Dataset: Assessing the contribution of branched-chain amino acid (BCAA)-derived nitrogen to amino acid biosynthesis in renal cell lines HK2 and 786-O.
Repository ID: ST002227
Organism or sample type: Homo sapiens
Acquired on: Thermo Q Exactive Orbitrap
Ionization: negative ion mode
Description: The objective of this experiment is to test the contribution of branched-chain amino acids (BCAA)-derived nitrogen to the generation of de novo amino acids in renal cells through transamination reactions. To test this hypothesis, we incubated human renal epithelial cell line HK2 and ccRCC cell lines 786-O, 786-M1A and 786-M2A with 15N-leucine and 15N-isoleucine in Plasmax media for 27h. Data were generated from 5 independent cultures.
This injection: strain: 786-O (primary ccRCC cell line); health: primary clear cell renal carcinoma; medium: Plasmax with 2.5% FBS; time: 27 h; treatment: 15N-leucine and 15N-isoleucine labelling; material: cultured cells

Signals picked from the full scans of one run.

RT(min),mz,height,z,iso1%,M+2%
1.57,123.902,1.6e6,-,-,-
1.59,500.277,9.7e5,1,30,-
1.63,339.180,1.9e6,1,19,3
1.63,165.040,1.2e6,1,5,8
1.72,237.124,4.9e6,1,13,-
1.72,129.055,2.1e6,1,8,-
1.72,174.059,2.1e6,-,-,-
1.72,231.080,1.2e6,-,-,-
1.74,160.043,1.0e6,-,-,-
1.74,217.064,9.9e5,-,-,-
1.76,183.082,2.7e8,1,10,1
1.76,182.076,1.0e7,-,-,-
1.76,139.092,7.0e6,1,8,-
1.76,367.171,3.3e6,1,19,-
1.76,190.054,2.1e6,1,8,-
1.76,389.153,9.2e5,1,23,-
1.78,115.076,2.5e6,-,-,-
1.78,357.047,1.7e6,1,15,4
1.80,402.192,1.3e6,1,20,-
1.85,218.103,2.4e7,1,10,1
1.85,123.902,1.0e6,-,-,-
1.87,94.980,5.7e6,-,-,-
1.87,87.045,1.6e6,-,-,-
1.87,281.098,9.0e5,1,9,-
1.91,100.985,1.6e6,-,-,-
1.93,94.980,5.9e6,-,-,-
1.93,172.957,3.4e6,-,-,-
1.93,194.905,1.2e6,-,-,-
1.93,90.971,9.9e5,-,-,-
1.97,94.980,5.5e6,-,-,-
2.00,75.008,8.7e6,-,-,-
2.06,157.123,1.0e6,-,-,-
2.08,91.022,2.9e6,-,-,-
2.12,75.009,1.4e7,1,5,-
2.14,75.008,1.4e7,1,5,-
2.14,139.092,1.0e6,-,-,-
2.27,157.123,1.1e6,-,-,-
2.29,172.957,2.3e6,-,-,-
2.31,75.008,1.6e7,1,4,-
2.44,75.008,1.6e7,-,-,-
2.48,75.009,1.5e7,-,-,-
2.52,91.022,2.7e6,-,-,-
2.52,93.034,2.3e6,-,-,-
2.54,115.076,2.6e6,-,-,-
2.58,101.060,3.1e6,-,-,-
2.58,143.107,1.4e6,-,-,-
2.58,114.936,1.1e6,-,-,-
2.61,237.124,5.8e6,1,13,-
2.63,183.082,4.7e8,1,10,1
2.63,182.076,1.8e7,-,-,-
2.63,367.171,1.6e7,1,17,-
2.63,139.092,1.3e7,-,-,-
2.63,353.048,4.1e6,1,20,-
2.63,389.153,3.3e6,-,-,-
2.63,205.063,2.4e6,-,-,-
2.63,190.054,1.6e6,-,-,-
2.63,176.038,1.5e6,-,-,-
2.63,121.029,1.5e6,-,-,-
2.63,184.078,1.4e6,-,-,-
2.63,160.043,1.3e6,-,-,-
2.63,366.165,1.3e6,-,-,-
2.65,87.045,1.8e6,-,-,-
2.65,133.991,1.2e6,-,-,-
2.65,402.192,9.1e5,1,21,-
2.67,357.047,2.4e6,1,14,-
2.67,157.123,1.1e6,-,-,-
2.69,93.034,2.2e6,-,-,-
2.69,100.985,1.2e6,-,-,-
2.69,268.059,9.2e5,-,-,-
2.80,143.107,1.3e6,-,-,-
2.88,218.103,3.6e7,1,9,1
2.88,437.213,1.1e6,1,23,4
2.88,281.098,9.5e5,1,10,-
2.97,87.045,1.7e6,-,-,-
3.10,89.024,2.2e6,-,-,-
3.14,157.123,1.0e6,-,-,-
3.25,89.024,6.6e6,-,-,-
3.25,94.980,5.2e6,-,-,-
3.29,172.957,2.9e6,-,-,-
3.33,89.024,7.6e6,1,4,34
3.36,94.980,5.5e6,-,-,-
3.40,115.076,2.4e6,-,-,-
3.42,89.024,6.7e6,-,-,-
3.44,112.051,1.3e6,1,5,-
3.44,157.123,1.0e6,-,-,-
3.46,87.045,1.6e6,-,-,-
3.51,93.034,2.0e6,-,-,-
3.57,146.965,2.1e6,-,-,-
3.66,164.071,6.7e6,1,11,1
3.66,116.035,9.1e5,1,5,-
3.68,93.034,2.1e6,-,-,-
3.85,94.980,5.5e6,-,-,-
3.85,93.034,2.0e6,-,-,-
3.87,128.035,7.1e6,1,6,1
3.87,115.076,2.4e6,-,-,-
3.89,87.045,1.6e6,-,-,-
3.95,94.980,5.6e6,-,-,-
4.00,172.957,3.3e6,-,-,-
4.02,94.980,5.7e6,-,-,-
4.04,87.045,1.5e6,-,-,-
4.06,115.076,2.3e6,-,-,-
4.06,93.034,2.1e6,-,-,-
4.12,87.045,1.6e6,-,-,-
4.17,157.123,1.0e6,-,-,-
4.19,131.084,6.0e6,1,7,-
4.19,130.087,3.7e6,-,-,-
4.19,91.022,2.7e6,-,-,-
4.21,146.045,4.6e6,1,6,1
4.32,166.054,1.6e6,-,-,-
4.41,94.980,6.0e6,-,-,-
4.47,172.957,4.0e6,-,-,-
4.47,115.076,2.3e6,-,-,-
4.53,157.123,1.0e6,-,-,-
4.58,172.957,3.8e6,-,-,-
4.60,94.980,6.0e6,-,-,-
4.60,93.034,2.1e6,-,-,-
4.62,87.045,1.6e6,-,-,-
4.69,91.022,2.6e6,-,-,-
4.71,94.980,6.0e6,-,-,-
4.77,148.043,1.3e6,1,5,5
5.01,94.980,6.2e6,-,-,-
5.01,172.957,3.9e6,-,-,-
5.01,91.022,2.7e6,-,-,-
5.07,87.045,1.6e6,-,-,-
5.09,203.082,1.1e7,1,12,1
5.20,93.034,2.0e6,-,-,-
5.22,94.980,6.1e6,-,-,-
5.39,94.980,6.1e6,-,-,-
5.43,115.076,2.4e6,-,-,-
5.43,87.045,1.6e6,-,-,-
5.46,157.123,1.0e6,-,-,-
5.50,100.985,1.3e6,-,-,-
5.52,94.980,5.8e6,-,-,-
5.56,169.849,1.3e6,-,-,-
5.58,91.022,2.6e6,-,-,-
5.58,93.034,2.0e6,-,-,-
5.67,91.022,2.6e6,-,-,-
5.67,115.076,2.3e6,-,-,-
5.69,157.123,1.0e6,-,-,-
5.77,87.045,1.6e6,-,-,-
5.80,116.071,4.2e6,1,6,1
5.80,123.902,1.8e6,1,1,34
5.80,157.123,1.0e6,-,-,-
5.82,96.969,1.2e6,-,-,-
5.86,124.122,7.1e6,1,6,1
5.86,94.980,5.3e6,-,-,-
5.86,91.022,2.6e6,-,-,-
5.86,115.076,2.4e6,-,-,-
5.88,132.867,3.3e6,-,-,-
5.88,93.034,2.0e6,-,-,-
5.96,96.969,4.0e6,-,-,-
6.03,169.833,4.2e6,-,-,-
6.03,167.836,3.3e6,-,-,-
6.03,171.831,2.1e6,-,-,-
6.05,135.029,1.0e6,-,-,-
6.05,136.891,9.2e5,-,-,-
6.09,96.969,6.8e6,-,-,-
6.11,92.928,1.2e6,-,-,-
6.13,93.034,1.8e6,-,-,-
6.15,132.867,7.1e6,-,-,-
6.15,136.891,1.0e6,-,-,-
6.17,136.863,2.2e6,-,-,-
6.19,96.969,1.0e7,-,-,-
6.19,134.865,6.7e6,-,-,-
6.21,93.034,1.7e6,-,-,-
6.21,94.925,1.2e6,-,-,-
6.26,134.894,3.8e6,-,-,-
6.26,92.928,1.8e6,-,-,-
6.28,114.056,9.8e6,1,6,1
6.28,115.076,2.0e6,-,-,-
6.28,135.029,1.5e6,-,-,-
6.32,94.925,1.5e6,-,-,-
6.32,115.053,1.0e6,-,-,-
6.34,143.107,1.1e6,-,-,-
6.36,115.076,2.0e6,-,-,-
6.38,92.928,2.2e6,-,-,-
6.40,237.124,3.6e6,-,-,-
6.40,135.029,1.7e6,-,-,-
6.44,92.928,2.8e6,-,-,-
6.48,135.029,1.8e6,1,5,-
6.48,273.101,1.0e6,-,-,-
6.50,172.957,2.0e6,-,-,-
6.53,208.934,2.9e7,-,-,-
6.53,96.969,1.6e7,1,1,37
6.53,210.931,1.2e7,-,-,-
6.53,286.911,6.7e6,-,-,-
6.53,209.934,2.9e6,1,11,39
6.53,288.908,2.8e6,-,-,-
6.53,93.034,1.3e6,-,-,-
6.55,94.925,5.0e6,-,-,-
6.55,336.898,1.3e6,1,22,16
6.55,287.911,9.1e5,1,12,43
6.57,134.894,2.3e6,-,-,-
6.59,92.928,7.1e6,-,-,-
6.59,96.922,1.0e6,-,-,-
6.61,94.925,5.3e6,-,-,-
6.61,312.908,2.8e6,1,26,44
6.65,93.034,1.2e6,-,-,-
6.73,252.941,1.1e6,-,-,-
6.75,330.918,2.9e6,1,26,-
